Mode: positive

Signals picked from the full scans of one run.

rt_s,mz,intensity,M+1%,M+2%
1005,569.545,3.4e1,-,-
1005,561.475,3.3e1,-,-
1005,633.577,2.9e1,-,-
1005,653.620,2.3e1,-,-
1005,146.984,2.0e1,-,-
1005,304.958,2.0e1,-,-
1005,170.099,1.3e1,-,-
1005,494.450,1.3e1,-,-
1005,676.620,5.0e1,-,-
1005,427.272,3.4e1,-,-
1005,506.441,2.2e1,-,-
1005,668.549,2.2e1,-,-
1005,724.603,1.7e1,-,-
1005,612.150,1.4e1,-,-
1006,649.593,3.4e1,-,-
1006,520.445,2.5e1,-,-
1006,532.461,1.8e1,-,-
1006,511.460,1.7e1,-,-
1006,186.144,1.7e1,-,-
1006,636.594,6.0e1,-,-
1006,630.546,4.4e1,-,-
1006,652.601,4.3e1,-,-
1006,515.330,1.7e1,-,-
1006,399.293,1.4e1,-,-
1007,538.497,5.8e1,-,-
1007,557.064,5.3e1,-,-
1007,540.507,4.0e1,-,-
1007,688.618,3.4e1,-,-
1007,521.098,2.8e1,-,-
1007,469.901,2.5e1,-,-
1007,545.078,6.3e1,-,-
1007,552.143,5.9e1,-,-
1007,650.597,5.3e1,-,-
1007,609.571,4.4e1,-,-
1007,548.468,3.2e1,-,-
1007,503.079,2.7e1,-,-
1007,102.096,1.5e1,-,-
1008,594.553,7.2e1,-,-
1008,618.547,6.6e1,-,-
1008,551.139,6.5e1,-,-
